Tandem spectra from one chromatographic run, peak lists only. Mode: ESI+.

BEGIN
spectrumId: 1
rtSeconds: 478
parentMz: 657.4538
# M/Z;RA
267.1210;1.00
323.1858;0.90
268.1212;0.32
324.1888;0.30
325.1734;0.29
433.1841;0.24
636.3519;0.24
416.1812;0.16
493.2544;0.16
375.3234;0.15
599.3715;0.14
219.1816;0.14
327.1950;0.14
655.3432;0.14
END

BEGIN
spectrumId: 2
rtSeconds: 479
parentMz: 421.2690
# M/Z;RA
153.0552;1.00
309.1284;0.59
419.2825;0.41
343.1906;0.24
361.2330;0.22
339.2089;0.19
135.0403;0.18
249.1118;0.18
227.1426;0.17
403.2368;0.17
305.1761;0.16
385.2495;0.16
151.1228;0.15
171.0620;0.15
END

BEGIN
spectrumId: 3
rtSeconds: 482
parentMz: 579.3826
# M/Z;RA
301.1776;1.00
302.1841;0.12
577.3509;0.12
209.0980;0.09
211.0950;0.09
299.1533;0.08
519.2926;0.07
285.1534;0.06
189.1306;0.06
248.1254;0.06
301.2422;0.06
268.1041;0.06
466.2414;0.06
561.3100;0.06
END

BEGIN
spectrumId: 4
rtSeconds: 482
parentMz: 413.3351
# M/Z;RA
153.0536;1.00
112.9987;0.73
327.2270;0.49
172.0563;0.46
171.0654;0.44
240.1917;0.42
135.0451;0.41
165.0606;0.37
135.1188;0.36
349.2108;0.34
165.0870;0.33
153.1257;0.31
237.1244;0.31
302.1432;0.31
END

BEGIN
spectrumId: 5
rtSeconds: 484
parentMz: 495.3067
# M/Z;RA
183.0646;1.00
137.1298;0.79
373.2439;0.74
239.0531;0.68
435.2626;0.64
493.2934;0.62
201.0977;0.53
234.1153;0.52
93.0667;0.50
206.1472;0.50
185.0855;0.49
433.2500;0.49
121.0615;0.47
181.0593;0.46
END

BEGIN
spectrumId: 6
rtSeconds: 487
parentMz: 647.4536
# M/Z;RA
343.1940;1.00
335.2181;0.80
344.1972;0.28
361.2052;0.24
327.2122;0.18
336.2216;0.15
422.2548;0.13
328.2175;0.11
345.2255;0.10
347.1875;0.08
362.2063;0.08
319.1917;0.07
345.1993;0.07
117.0907;0.06
END

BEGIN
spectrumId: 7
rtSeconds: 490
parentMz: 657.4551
# M/Z;RA
323.1859;1.00
267.1234;0.96
324.1857;0.48
415.1756;0.44
527.2971;0.38
471.2366;0.38
433.1844;0.32
416.1785;0.25
268.1261;0.21
379.2482;0.15
472.2361;0.14
434.1880;0.10
219.1782;0.09
490.2581;0.08
END

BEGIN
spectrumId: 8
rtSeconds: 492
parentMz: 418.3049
# M/Z;RA
153.0548;1.00
171.0654;0.81
125.0609;0.31
135.0441;0.20
361.2285;0.19
309.1297;0.18
307.1808;0.15
191.1095;0.14
418.3011;0.14
163.1384;0.14
370.2149;0.13
227.1352;0.13
306.1657;0.12
244.0582;0.11
END

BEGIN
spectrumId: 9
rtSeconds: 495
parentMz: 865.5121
# M/Z;RA
553.2546;1.00
554.2530;0.58
403.2852;0.20
556.2444;0.19
423.2330;0.13
335.2183;0.12
457.3721;0.12
489.4300;0.12
697.5331;0.12
582.4239;0.12
483.1144;0.11
389.2783;0.11
578.2860;0.11
385.2011;0.11
END

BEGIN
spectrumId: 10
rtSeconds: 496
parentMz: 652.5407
# M/Z;RA
335.2191;1.00
339.2869;0.42
336.2219;0.26
340.2893;0.11
363.2169;0.07
337.2262;0.06
287.6841;0.06
650.4892;0.03
195.9692;0.03
223.0939;0.03
336.2785;0.03
224.1565;0.03
129.8732;0.03
263.8239;0.03
END

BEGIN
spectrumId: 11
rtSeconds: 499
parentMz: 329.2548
# M/Z;RA
99.0398;1.00
127.0381;0.60
157.0918;0.44
291.1130;0.44
283.1573;0.41
109.1088;0.40
182.9980;0.40
56.0335;0.39
225.0804;0.38
149.0210;0.37
209.0838;0.37
254.2425;0.37
218.9566;0.36
105.0680;0.35
END

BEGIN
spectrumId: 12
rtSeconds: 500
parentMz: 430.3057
# M/Z;RA
318.1671;1.00
169.0486;0.47
319.1600;0.41
345.2009;0.35
427.3355;0.33
62.0180;0.26
113.0605;0.25
321.2097;0.25
109.1003;0.24
185.0958;0.24
375.1761;0.23
428.3409;0.23
338.3730;0.23
108.0509;0.22
END

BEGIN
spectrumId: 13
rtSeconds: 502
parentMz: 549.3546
# M/Z;RA
276.1573;1.00
258.1478;0.54
489.3199;0.49
377.1949;0.46
437.2130;0.39
322.1672;0.38
546.3856;0.37
378.2227;0.30
547.3635;0.28
217.1186;0.28
379.2328;0.28
225.0762;0.26
438.2510;0.25
277.1652;0.25
END

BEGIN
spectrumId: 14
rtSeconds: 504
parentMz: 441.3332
# M/Z;RA
181.0482;1.00
137.0575;0.25
109.0635;0.24
109.1012;0.21
147.1175;0.21
401.2468;0.17
250.8235;0.17
282.3040;0.17
215.1244;0.16
402.2470;0.15
375.2422;0.14
125.0589;0.14
187.1515;0.13
288.2067;0.13
END

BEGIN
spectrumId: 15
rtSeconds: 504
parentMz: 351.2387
# M/Z;RA
182.0435;1.00
109.0277;0.57
99.0467;0.55
175.1364;0.54
332.2109;0.54
94.0620;0.53
156.9247;0.51
182.1268;0.51
153.0520;0.50
285.1401;0.50
215.1506;0.47
273.1037;0.47
150.0954;0.46
284.1529;0.45
END

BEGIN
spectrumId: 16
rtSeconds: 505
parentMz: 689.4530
# M/Z;RA
629.4083;1.00
628.3765;0.70
607.4279;0.49
607.4861;0.40
630.4163;0.37
221.1562;0.36
279.1228;0.35
391.3262;0.35
608.4234;0.34
387.2148;0.33
277.1563;0.33
222.1845;0.31
377.2034;0.31
579.3481;0.31
END

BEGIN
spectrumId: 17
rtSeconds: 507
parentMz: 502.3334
# M/Z;RA
335.2156;1.00
336.2154;0.53
417.2087;0.49
500.3542;0.46
293.1706;0.45
444.3022;0.38
436.2143;0.36
483.3095;0.35
431.2823;0.32
387.2193;0.32
271.1497;0.28
207.0995;0.27
269.1114;0.26
454.2260;0.26
END

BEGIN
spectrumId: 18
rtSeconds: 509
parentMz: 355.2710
# M/Z;RA
119.0835;1.00
253.1109;0.45
157.0369;0.44
245.1071;0.43
121.0993;0.41
149.1426;0.41
151.0127;0.41
238.1708;0.41
180.1820;0.40
247.2430;0.40
295.1384;0.40
195.1225;0.39
239.1732;0.39
322.2026;0.39
END

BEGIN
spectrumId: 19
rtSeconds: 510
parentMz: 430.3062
# M/Z;RA
318.1699;1.00
319.1727;0.18
149.0577;0.09
369.2945;0.08
371.2215;0.07
320.1713;0.07
335.0980;0.06
404.3273;0.06
121.0661;0.06
374.2372;0.06
167.0705;0.06
244.0954;0.06
262.1087;0.06
427.2345;0.06
END

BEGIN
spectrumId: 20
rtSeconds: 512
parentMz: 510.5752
# M/Z;RA
248.1293;1.00
492.5551;0.54
266.1410;0.30
254.2853;0.30
220.1351;0.26
227.1132;0.22
109.1013;0.20
507.4079;0.20
282.3188;0.19
508.3451;0.19
508.4530;0.17
149.1293;0.17
258.2788;0.16
286.3169;0.16
END

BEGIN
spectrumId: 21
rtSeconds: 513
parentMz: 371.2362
# M/Z;RA
123.0385;1.00
194.0707;0.63
305.2414;0.62
121.1056;0.61
368.3943;0.61
119.0121;0.59
98.0748;0.58
123.1196;0.58
60.8886;0.57
163.1463;0.57
110.9755;0.56
128.9888;0.56
151.1035;0.56
369.1877;0.56
END

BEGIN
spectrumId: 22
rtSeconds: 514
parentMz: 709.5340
# M/Z;RA
377.2431;1.00
378.2471;0.30
155.0120;0.11
355.2426;0.11
379.2552;0.10
380.2701;0.06
375.2276;0.06
706.4068;0.05
707.4726;0.05
372.2249;0.05
707.3936;0.05
349.1753;0.05
707.3502;0.05
371.2314;0.05
END

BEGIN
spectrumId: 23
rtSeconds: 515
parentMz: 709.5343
# M/Z;RA
377.2442;1.00
378.2458;0.41
537.3541;0.14
375.3237;0.14
707.4659;0.14
221.1733;0.13
362.3055;0.12
250.1768;0.11
311.1495;0.11
658.5330;0.10
374.7378;0.10
397.4373;0.10
479.3636;0.10
204.1292;0.10
END

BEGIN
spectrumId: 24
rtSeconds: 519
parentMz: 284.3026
# M/Z;RA
102.0921;1.00
116.1075;0.91
103.0966;0.83
240.2368;0.80
216.0044;0.77
97.0662;0.72
144.1348;0.72
76.0183;0.68
130.1238;0.68
142.1204;0.67
249.1028;0.67
236.1392;0.65
139.1136;0.60
211.1354;0.60
END

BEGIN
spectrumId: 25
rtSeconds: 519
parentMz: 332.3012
# M/Z;RA
299.7168;1.00
213.0891;0.84
241.0673;0.82
185.0531;0.79
265.1086;0.79
252.1371;0.77
269.1389;0.74
288.0891;0.72
185.1262;0.67
314.9247;0.67
123.1268;0.66
119.0489;0.62
133.0749;0.61
165.0227;0.52
END

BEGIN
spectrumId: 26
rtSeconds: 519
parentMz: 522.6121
# M/Z;RA
264.1241;1.00
234.1127;0.81
520.3073;0.68
296.1372;0.65
414.3217;0.65
135.1192;0.62
193.1236;0.62
332.2986;0.58
412.7027;0.58
349.1715;0.57
463.3507;0.57
106.0764;0.55
366.2946;0.52
147.1178;0.51
END

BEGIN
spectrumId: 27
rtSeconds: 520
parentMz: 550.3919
# M/Z;RA
322.1628;1.00
378.2280;0.84
423.2260;0.54
490.3486;0.45
434.2796;0.42
548.3693;0.40
548.3351;0.34
474.3659;0.34
195.1563;0.33
215.0801;0.33
207.0660;0.31
333.0864;0.31
117.0573;0.31
121.0661;0.30
END

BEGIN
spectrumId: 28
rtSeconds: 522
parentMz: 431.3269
# M/Z;RA
365.2311;1.00
359.2820;0.98
416.3910;0.96
285.1782;0.88
373.2722;0.84
203.1470;0.82
95.0863;0.81
231.1049;0.79
297.0735;0.79
181.0787;0.75
192.1294;0.75
393.2513;0.75
186.0538;0.72
207.1322;0.72
END

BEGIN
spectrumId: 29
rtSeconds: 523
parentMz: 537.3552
# M/Z;RA
535.3184;1.00
236.1269;0.36
425.2055;0.30
213.0753;0.26
204.1355;0.25
195.0656;0.22
423.2099;0.22
296.1492;0.21
254.1378;0.20
425.2420;0.19
380.0772;0.18
475.2966;0.17
477.3245;0.16
495.2766;0.15
END

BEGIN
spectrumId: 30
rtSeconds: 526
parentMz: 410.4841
# M/Z;RA
153.0916;1.00
95.0860;0.85
133.1000;0.77
103.1248;0.54
119.0857;0.54
158.0914;0.51
156.1703;0.50
323.1039;0.50
154.0905;0.49
191.1481;0.45
143.0900;0.43
179.0591;0.43
194.1786;0.43
229.1810;0.43
END

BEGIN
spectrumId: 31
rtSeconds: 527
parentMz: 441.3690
# M/Z;RA
249.0931;1.00
213.1160;0.98
211.1034;0.96
339.2861;0.94
357.4349;0.93
356.7090;0.89
93.0668;0.87
387.7833;0.85
220.9256;0.83
291.2356;0.83
153.0792;0.81
311.7325;0.81
219.1454;0.80
333.2423;0.80
END

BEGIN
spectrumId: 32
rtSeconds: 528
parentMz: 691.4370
# M/Z;RA
423.2165;1.00
689.5121;0.83
358.3044;0.76
688.5339;0.76
390.2118;0.75
301.0159;0.63
689.4269;0.59
354.6883;0.59
263.1666;0.52
197.1177;0.51
688.4943;0.50
309.1854;0.49
223.1313;0.48
321.2165;0.46
END

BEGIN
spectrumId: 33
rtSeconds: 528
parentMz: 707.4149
# M/Z;RA
346.1644;1.00
108.0830;0.75
702.3270;0.63
300.1670;0.61
407.2243;0.54
467.2382;0.50
359.7062;0.47
686.1597;0.46
137.1038;0.44
166.1232;0.44
342.2020;0.44
590.4124;0.44
208.8071;0.43
238.1118;0.43
END

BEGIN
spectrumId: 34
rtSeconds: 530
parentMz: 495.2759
# M/Z;RA
256.2606;1.00
425.2271;0.78
157.0195;0.75
155.1051;0.74
185.0393;0.73
493.2852;0.71
150.1019;0.70
474.4214;0.70
477.5044;0.64
381.2576;0.60
434.2272;0.60
151.0764;0.58
172.1205;0.58
219.0981;0.58
END

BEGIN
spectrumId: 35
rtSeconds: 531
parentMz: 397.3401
# M/Z;RA
249.1061;1.00
252.1340;1.00
56.9988;0.96
329.1716;0.86
98.9806;0.77
387.7996;0.77
229.0880;0.75
313.0838;0.73
179.1047;0.71
111.0783;0.70
287.0868;0.68
305.2659;0.68
175.1105;0.64
212.8714;0.63
END

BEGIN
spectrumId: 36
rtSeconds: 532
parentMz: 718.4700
# M/Z;RA
716.4448;1.00
366.1969;0.62
293.1711;0.61
715.4594;0.59
160.1474;0.55
385.2342;0.55
658.4247;0.50
157.1281;0.48
387.2227;0.43
389.2442;0.43
212.2122;0.42
498.0796;0.42
657.4124;0.41
295.1224;0.40
END

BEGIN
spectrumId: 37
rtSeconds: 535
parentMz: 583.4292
# M/Z;RA
119.0850;1.00
252.1618;0.79
581.4052;0.67
209.1240;0.62
155.0901;0.61
157.1027;0.60
311.1687;0.57
189.1225;0.50
203.1462;0.45
109.1046;0.42
169.1022;0.42
233.1236;0.42
234.1366;0.42
274.1605;0.42
END

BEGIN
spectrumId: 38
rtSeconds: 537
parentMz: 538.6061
# M/Z;RA
264.1224;1.00
536.6104;0.65
482.3899;0.61
536.3063;0.61
370.2571;0.40
176.0831;0.30
207.2086;0.30
277.1741;0.30
461.2910;0.30
151.1422;0.29
153.0568;0.29
155.1049;0.29
219.0979;0.29
291.2215;0.28
END

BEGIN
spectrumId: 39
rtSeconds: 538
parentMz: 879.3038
# M/Z;RA
471.1025;1.00
473.1037;0.76
472.0978;0.54
474.1105;0.36
332.9620;0.28
431.1754;0.26
435.3036;0.25
597.3347;0.24
321.2456;0.23
468.9313;0.23
607.3732;0.23
456.8390;0.23
459.2542;0.23
877.5093;0.23
END

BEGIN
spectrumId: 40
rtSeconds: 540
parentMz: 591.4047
# M/Z;RA
531.3515;1.00
589.3281;0.80
589.4317;0.79
588.4866;0.70
221.1105;0.68
314.2812;0.67
589.3773;0.67
237.1488;0.60
589.5576;0.60
266.1069;0.59
547.3460;0.58
589.4669;0.58
546.9316;0.57
482.5392;0.56
END

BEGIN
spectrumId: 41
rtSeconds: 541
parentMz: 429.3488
# M/Z;RA
328.2347;1.00
412.3305;0.72
175.0751;0.57
397.3108;0.55
413.3390;0.55
253.1640;0.55
138.0706;0.53
110.0701;0.53
246.1575;0.49
152.0818;0.47
341.1763;0.47
189.1646;0.42
226.9525;0.42
203.1122;0.36
END

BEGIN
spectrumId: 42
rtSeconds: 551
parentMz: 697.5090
# M/Z;RA
556.4722;1.00
654.4442;0.95
557.4732;0.59
655.4467;0.52
574.4811;0.18
639.3813;0.16
558.4775;0.14
656.4518;0.13
538.4469;0.13
679.4752;0.11
335.2435;0.11
366.7818;0.11
371.0825;0.11
158.9609;0.11
END

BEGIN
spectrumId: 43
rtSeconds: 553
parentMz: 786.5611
# M/Z;RA
477.3181;1.00
354.2207;0.34
335.2160;0.30
377.7910;0.28
393.2945;0.28
101.1034;0.27
478.3236;0.27
784.0709;0.27
177.1385;0.26
584.8990;0.26
652.8088;0.26
413.2599;0.25
648.4986;0.25
485.3339;0.24
END

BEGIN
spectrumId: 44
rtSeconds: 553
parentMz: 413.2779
# M/Z;RA
175.1128;1.00
149.0958;0.59
121.1016;0.58
301.1398;0.54
189.0211;0.54
107.0844;0.51
189.1241;0.50
199.1459;0.49
105.0678;0.44
185.1303;0.42
215.1719;0.40
119.0827;0.40
159.1180;0.40
215.1488;0.40
END

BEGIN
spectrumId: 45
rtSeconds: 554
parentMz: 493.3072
# M/Z;RA
361.1926;1.00
491.3327;0.44
360.2655;0.25
287.1598;0.22
238.1060;0.21
462.2573;0.21
206.1384;0.21
358.1720;0.21
265.1401;0.20
463.2677;0.20
223.1613;0.18
348.9621;0.18
406.2173;0.18
220.9340;0.18
END

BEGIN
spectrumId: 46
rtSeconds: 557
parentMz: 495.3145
# M/Z;RA
295.1207;1.00
493.3523;0.95
217.1785;0.81
123.1177;0.76
191.1809;0.76
218.1240;0.76
328.0775;0.72
219.0156;0.70
382.2414;0.70
493.3106;0.69
331.1324;0.65
365.1064;0.64
435.3019;0.64
117.0894;0.62
END

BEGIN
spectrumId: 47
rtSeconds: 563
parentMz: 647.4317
# M/Z;RA
312.3266;1.00
281.1375;0.69
645.4836;0.60
486.3524;0.58
645.4205;0.47
587.3853;0.44
535.2881;0.42
263.1304;0.41
235.1327;0.36
487.3667;0.33
253.1469;0.30
259.1214;0.30
290.2107;0.30
388.3439;0.29
END

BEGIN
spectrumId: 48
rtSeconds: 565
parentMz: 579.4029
# M/Z;RA
577.3720;1.00
465.2447;0.30
467.2574;0.25
466.2436;0.16
577.5399;0.13
577.4619;0.12
468.2823;0.12
439.2900;0.11
195.1341;0.11
323.2080;0.11
381.2739;0.11
412.2218;0.10
153.0844;0.10
242.9189;0.10
END

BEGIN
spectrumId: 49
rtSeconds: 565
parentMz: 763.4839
# M/Z;RA
360.3275;1.00
760.5020;0.94
761.4900;0.72
703.4445;0.71
423.2310;0.70
761.5614;0.58
283.1163;0.56
427.2778;0.55
293.1684;0.46
361.3235;0.46
371.2556;0.46
420.8903;0.45
428.0580;0.42
372.1843;0.40
END

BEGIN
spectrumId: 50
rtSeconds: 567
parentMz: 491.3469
# M/Z;RA
379.2122;1.00
489.3373;0.87
380.2122;0.84
389.3502;0.50
489.3044;0.44
489.3927;0.43
121.0765;0.40
319.2351;0.40
377.2323;0.40
468.9254;0.40
489.4275;0.39
139.0741;0.38
331.2664;0.38
333.2727;0.37
END

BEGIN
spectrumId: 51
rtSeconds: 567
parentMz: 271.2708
# M/Z;RA
103.0726;1.00
54.0289;0.45
189.1235;0.42
196.1340;0.38
95.0864;0.36
139.1094;0.35
156.1884;0.34
165.1306;0.32
185.1213;0.32
119.0567;0.31
172.1187;0.31
118.0806;0.30
129.0741;0.30
137.1305;0.28
END

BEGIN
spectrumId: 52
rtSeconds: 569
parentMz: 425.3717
# M/Z;RA
161.0933;1.00
121.1016;0.98
423.2236;0.85
349.3232;0.83
153.0919;0.82
262.8993;0.76
336.2278;0.73
233.9204;0.71
339.1977;0.71
392.2913;0.70
242.2951;0.68
207.1657;0.67
194.0564;0.65
266.0843;0.65
END

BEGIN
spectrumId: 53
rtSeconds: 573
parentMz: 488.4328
# M/Z;RA
485.3688;1.00
486.4110;0.76
374.2272;0.73
319.1856;0.61
485.4043;0.59
485.5327;0.58
179.1471;0.54
289.2622;0.50
149.0674;0.47
261.2790;0.47
415.3528;0.46
177.1653;0.45
195.0607;0.45
375.2333;0.45
END

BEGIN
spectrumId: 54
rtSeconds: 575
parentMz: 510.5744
# M/Z;RA
282.3148;1.00
286.3080;0.79
254.2840;0.70
492.5502;0.70
268.2995;0.49
493.5497;0.49
180.0990;0.46
165.0539;0.44
508.3253;0.39
508.5725;0.38
508.5434;0.37
255.2971;0.35
444.2820;0.34
201.1185;0.31
END

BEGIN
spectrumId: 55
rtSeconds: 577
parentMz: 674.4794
# M/Z;RA
294.1389;1.00
239.0940;0.82
672.4493;0.64
477.3214;0.58
421.2569;0.57
335.2184;0.49
295.1380;0.46
391.2755;0.42
422.2609;0.35
672.5722;0.35
194.1263;0.34
605.3903;0.34
671.4714;0.34
560.3224;0.32
END

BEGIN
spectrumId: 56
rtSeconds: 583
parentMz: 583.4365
# M/Z;RA
225.0760;1.00
207.0647;0.27
179.0708;0.19
197.0813;0.18
211.0632;0.15
242.9225;0.12
226.0781;0.10
281.1406;0.10
151.0790;0.09
581.3768;0.08
208.0690;0.08
299.1501;0.07
105.0702;0.07
527.4209;0.06
END

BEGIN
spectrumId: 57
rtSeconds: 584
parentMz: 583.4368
# M/Z;RA
225.0755;1.00
207.0643;0.26
179.0680;0.18
197.0803;0.16
226.0803;0.15
281.1379;0.11
161.0575;0.07
189.0542;0.07
208.0734;0.05
243.0856;0.05
133.0648;0.05
227.0850;0.04
180.0702;0.04
581.4493;0.04
END

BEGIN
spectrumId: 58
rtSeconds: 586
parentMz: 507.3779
# M/Z;RA
505.3345;1.00
254.2820;0.83
282.3125;0.32
492.5450;0.32
286.3082;0.30
258.2763;0.29
393.2185;0.28
268.2968;0.25
293.1679;0.25
505.2690;0.24
240.2665;0.21
281.1001;0.18
339.2603;0.17
394.2298;0.16
END

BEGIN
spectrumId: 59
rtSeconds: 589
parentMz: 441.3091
# M/Z;RA
439.5137;1.00
214.2444;0.54
259.1317;0.54
151.1526;0.51
198.9955;0.51
336.2108;0.48
372.2039;0.48
438.1857;0.47
121.0992;0.46
438.5103;0.45
48.9170;0.44
276.1258;0.43
354.3793;0.42
109.1133;0.41
END

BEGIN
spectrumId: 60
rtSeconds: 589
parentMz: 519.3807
# M/Z;RA
407.2423;1.00
408.2440;0.44
461.3545;0.32
517.3602;0.30
253.1778;0.22
111.1182;0.21
295.1152;0.18
516.3423;0.18
462.3875;0.17
517.4202;0.16
207.1800;0.16
287.1441;0.16
196.1753;0.15
305.1233;0.15
END

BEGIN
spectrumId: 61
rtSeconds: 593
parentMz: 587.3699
# M/Z;RA
519.3645;1.00
520.3715;0.25
585.4735;0.19
521.3701;0.10
519.4357;0.07
407.2362;0.05
522.3783;0.04
525.4116;0.04
345.2844;0.04
263.1223;0.04
529.4523;0.03
179.0671;0.03
349.2231;0.03
249.1088;0.03
END

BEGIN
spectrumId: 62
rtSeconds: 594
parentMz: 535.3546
# M/Z;RA
492.5486;1.00
533.3817;0.64
533.4492;0.38
254.2856;0.38
329.2440;0.36
247.1687;0.35
268.2845;0.25
160.0799;0.25
520.5775;0.25
378.2972;0.24
417.3600;0.23
279.1569;0.23
357.1461;0.23
532.8661;0.22
END

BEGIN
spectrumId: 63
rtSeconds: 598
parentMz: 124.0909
# M/Z;RA
106.0638;1.00
107.0704;0.43
92.0500;0.32
108.0698;0.27
120.0760;0.23
121.0857;0.22
122.0842;0.17
109.0735;0.13
END

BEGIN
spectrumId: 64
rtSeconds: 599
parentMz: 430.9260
# M/Z;RA
158.9626;1.00
429.2634;0.54
350.1461;0.27
207.0857;0.24
238.0727;0.24
159.9662;0.24
343.2717;0.24
377.2384;0.24
429.3243;0.24
317.2419;0.23
261.1513;0.23
375.2386;0.23
235.0910;0.22
269.2039;0.22
END

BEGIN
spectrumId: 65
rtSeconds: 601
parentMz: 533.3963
# M/Z;RA
531.3637;1.00
265.1826;0.73
391.2902;0.65
530.4227;0.64
422.2562;0.60
531.2964;0.60
531.4490;0.59
417.3647;0.56
531.4092;0.53
531.4639;0.51
473.3364;0.48
226.9585;0.47
295.1814;0.46
117.0806;0.44
END

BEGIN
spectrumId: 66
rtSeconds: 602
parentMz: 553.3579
# M/Z;RA
497.2759;1.00
550.6274;0.50
551.3531;0.48
282.3174;0.30
551.6306;0.30
254.2888;0.23
187.1267;0.16
547.0804;0.16
551.2980;0.16
123.0491;0.16
441.2279;0.16
499.2790;0.16
249.1814;0.15
190.0952;0.15
END

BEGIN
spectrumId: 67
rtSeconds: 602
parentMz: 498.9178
# M/Z;RA
226.9518;1.00
158.9633;0.51
496.3325;0.23
497.2525;0.20
495.5735;0.18
455.3230;0.14
497.2679;0.14
181.0858;0.14
497.1909;0.13
496.4709;0.13
363.2561;0.13
237.1824;0.12
182.0567;0.12
490.8076;0.12
END

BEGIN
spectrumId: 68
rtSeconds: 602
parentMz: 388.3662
# M/Z;RA
138.1033;1.00
318.2100;1.00
238.1522;0.89
369.4238;0.81
160.9745;0.79
271.1599;0.79
149.0172;0.75
191.1450;0.75
284.1561;0.75
315.1570;0.74
341.1836;0.72
123.0381;0.70
163.0747;0.70
182.8903;0.67
END

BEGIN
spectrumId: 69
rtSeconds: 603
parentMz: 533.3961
# M/Z;RA
421.2595;1.00
469.3192;0.99
137.0645;0.77
109.0983;0.71
530.4291;0.71
193.0771;0.68
265.1695;0.68
531.3629;0.60
531.2507;0.55
473.3878;0.53
191.1835;0.50
137.1371;0.49
261.1415;0.49
282.8860;0.49
END

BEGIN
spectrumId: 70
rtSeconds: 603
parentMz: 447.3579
# M/Z;RA
445.3556;1.00
149.0225;0.58
445.2293;0.57
445.3244;0.47
196.0019;0.42
445.2605;0.40
385.2744;0.37
303.1937;0.36
421.0810;0.36
334.1943;0.35
175.0338;0.34
444.3717;0.34
188.9828;0.33
144.1488;0.32
END

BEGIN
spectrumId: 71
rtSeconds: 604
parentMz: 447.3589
# M/Z;RA
149.0206;1.00
445.3428;0.55
445.2730;0.54
445.2366;0.52
123.0399;0.51
106.9493;0.48
273.1700;0.44
306.8812;0.41
231.1408;0.39
165.1675;0.38
362.2072;0.36
363.1851;0.34
359.2829;0.34
391.3071;0.32
END

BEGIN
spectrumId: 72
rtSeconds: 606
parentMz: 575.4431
# M/Z;RA
573.4387;1.00
573.4858;0.85
572.4644;0.60
158.9604;0.46
243.9426;0.45
305.2053;0.45
465.2901;0.44
429.3748;0.43
573.4069;0.42
528.3613;0.42
104.8577;0.39
325.9030;0.37
448.3742;0.37
161.1359;0.36
END

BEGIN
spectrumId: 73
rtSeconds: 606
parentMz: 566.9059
# M/Z;RA
226.9497;1.00
158.9629;0.30
564.3807;0.29
565.3622;0.24
282.3127;0.21
564.3701;0.20
563.3755;0.17
256.2580;0.16
520.5608;0.14
565.0738;0.14
523.3774;0.14
544.3647;0.13
225.0770;0.13
363.2938;0.13
END

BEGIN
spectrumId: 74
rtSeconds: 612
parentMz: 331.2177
# M/Z;RA
120.0803;1.00
263.1221;0.72
55.9144;0.55
215.0310;0.54
258.9547;0.54
149.1353;0.51
193.0817;0.51
283.2076;0.51
207.8769;0.46
171.1219;0.45
217.0759;0.45
236.1357;0.45
118.1233;0.43
186.0939;0.43
END

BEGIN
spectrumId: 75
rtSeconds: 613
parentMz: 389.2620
# M/Z;RA
387.2305;1.00
203.1098;0.65
257.1585;0.44
252.1341;0.41
251.1459;0.40
323.1402;0.40
387.1729;0.38
370.3552;0.37
387.1415;0.37
235.1373;0.35
387.3271;0.34
303.1796;0.33
341.2032;0.33
371.2597;0.33
END

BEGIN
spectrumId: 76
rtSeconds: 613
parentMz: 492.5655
# M/Z;RA
431.3010;1.00
449.2366;0.77
267.8152;0.75
194.0570;0.63
323.1210;0.61
413.8846;0.59
105.0683;0.58
107.0524;0.58
111.1245;0.58
316.8174;0.58
164.0884;0.57
427.3297;0.57
455.2808;0.57
183.0659;0.56
END

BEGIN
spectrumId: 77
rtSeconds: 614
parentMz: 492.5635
# M/Z;RA
490.3267;1.00
268.3044;0.75
489.3405;0.75
242.2807;0.75
315.2644;0.60
241.2811;0.52
263.0876;0.52
172.1133;0.51
191.1101;0.51
419.3408;0.51
490.4431;0.49
173.1410;0.48
224.1239;0.46
363.2201;0.46
END

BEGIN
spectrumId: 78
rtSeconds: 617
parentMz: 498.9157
# M/Z;RA
226.9511;1.00
158.9649;0.86
495.5724;0.51
496.5724;0.49
496.3211;0.43
497.3331;0.34
496.2771;0.33
219.0987;0.31
430.2807;0.28
111.0805;0.27
147.1183;0.27
411.2972;0.27
352.3514;0.25
484.3582;0.25
END

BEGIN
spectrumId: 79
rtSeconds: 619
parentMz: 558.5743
# M/Z;RA
216.9226;1.00
555.4741;0.58
226.9567;0.56
323.1890;0.50
556.4767;0.49
235.1281;0.43
515.3167;0.43
320.3294;0.41
501.3925;0.39
554.8636;0.38
235.0956;0.38
191.0239;0.36
309.1368;0.36
351.2189;0.35
END

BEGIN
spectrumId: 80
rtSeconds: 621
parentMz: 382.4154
# M/Z;RA
158.1533;1.00
140.1411;0.22
135.1142;0.12
140.0680;0.11
112.1082;0.10
147.0450;0.10
159.1563;0.10
253.1076;0.10
225.0147;0.09
95.0820;0.09
159.1163;0.09
201.1851;0.09
121.0999;0.09
133.1159;0.09
END

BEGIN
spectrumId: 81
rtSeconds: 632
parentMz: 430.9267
# M/Z;RA
158.9644;1.00
226.9500;0.71
205.0857;0.40
304.1744;0.32
373.2500;0.32
131.0824;0.27
303.1790;0.26
429.1823;0.26
185.0691;0.25
135.1121;0.25
163.0698;0.25
147.0404;0.24
189.0488;0.24
233.0782;0.24
END

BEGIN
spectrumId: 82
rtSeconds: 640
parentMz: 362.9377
# M/Z;RA
158.9648;1.00
361.2716;0.95
361.1958;0.80
226.9506;0.79
361.2278;0.79
278.1977;0.38
360.2686;0.38
153.0604;0.33
211.7905;0.32
305.1350;0.31
303.2342;0.31
305.2219;0.30
345.2087;0.30
164.1094;0.29
END

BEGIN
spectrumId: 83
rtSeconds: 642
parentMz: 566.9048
# M/Z;RA
226.9530;1.00
158.9652;0.45
564.3742;0.33
284.2959;0.28
282.3183;0.22
227.9498;0.17
464.5216;0.17
563.3884;0.17
565.2997;0.17
123.1186;0.17
325.1196;0.15
565.3732;0.14
275.1323;0.13
285.0784;0.13
END

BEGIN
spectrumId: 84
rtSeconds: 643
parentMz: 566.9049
# M/Z;RA
226.9522;1.00
158.9625;0.46
564.3756;0.25
227.9512;0.19
125.1324;0.13
564.6027;0.12
171.1435;0.11
206.1282;0.11
240.2744;0.11
441.0700;0.10
565.3705;0.10
199.0576;0.10
297.1634;0.10
151.1455;0.09
END

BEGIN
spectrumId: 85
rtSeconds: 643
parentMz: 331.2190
# M/Z;RA
212.1117;1.00
323.8496;0.93
223.1270;0.84
251.1684;0.73
273.1412;0.71
274.1059;0.68
329.1831;0.61
218.2015;0.59
264.1380;0.59
149.0825;0.57
250.1821;0.38
189.8796;0.14
END

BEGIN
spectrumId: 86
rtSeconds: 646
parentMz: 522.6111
# M/Z;RA
520.5840;1.00
367.2037;0.45
318.2034;0.37
489.4780;0.34
396.9769;0.33
191.1700;0.32
221.0587;0.32
177.1573;0.29
116.0516;0.28
431.4076;0.28
448.7043;0.28
238.2539;0.27
383.1761;0.27
504.5549;0.27
END

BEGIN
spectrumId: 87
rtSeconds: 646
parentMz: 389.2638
# M/Z;RA
123.0736;1.00
387.2366;0.77
283.1509;0.74
184.9771;0.73
333.2604;0.66
150.0873;0.64
153.0620;0.64
321.1677;0.63
348.2196;0.63
239.2103;0.61
297.1687;0.61
149.0188;0.59
151.0373;0.59
333.2059;0.59
END

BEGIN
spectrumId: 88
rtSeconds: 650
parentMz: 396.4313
# M/Z;RA
172.1696;1.00
173.1736;0.15
158.1550;0.10
394.3575;0.05
95.0863;0.04
97.1037;0.04
228.2366;0.04
394.2138;0.04
267.1288;0.04
235.1864;0.04
307.1261;0.04
394.3021;0.04
155.1081;0.03
285.2993;0.03
END

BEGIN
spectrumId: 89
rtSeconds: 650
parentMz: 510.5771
# M/Z;RA
508.5497;1.00
508.3367;0.56
254.2841;0.51
286.3118;0.40
507.3319;0.25
508.6526;0.25
238.2548;0.25
269.3061;0.25
138.0643;0.24
236.0969;0.24
335.1936;0.24
507.5520;0.24
367.2788;0.23
397.4270;0.22
END

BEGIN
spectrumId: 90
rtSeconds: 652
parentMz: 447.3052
# M/Z;RA
445.3655;1.00
175.9484;0.66
335.1883;0.66
357.2424;0.59
403.3105;0.56
445.7195;0.56
347.2430;0.55
359.1861;0.54
445.3409;0.52
334.2816;0.51
134.9939;0.49
135.1165;0.49
357.2875;0.46
388.2766;0.46
END

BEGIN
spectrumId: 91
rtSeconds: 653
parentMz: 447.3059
# M/Z;RA
445.2765;1.00
445.3526;0.89
235.1311;0.50
190.8584;0.47
429.3452;0.47
391.2302;0.45
445.3226;0.45
181.0854;0.43
239.1015;0.43
360.2534;0.42
249.1045;0.41
158.9652;0.40
149.0545;0.39
65.8964;0.38
END

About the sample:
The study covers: Acropora, Porites
Mass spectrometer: maXis
Setting: Flint island
Material: coral or algae tissue disc
Method: maXis qTOF positive mode
Extract: 70% methanol
Transect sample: B
Data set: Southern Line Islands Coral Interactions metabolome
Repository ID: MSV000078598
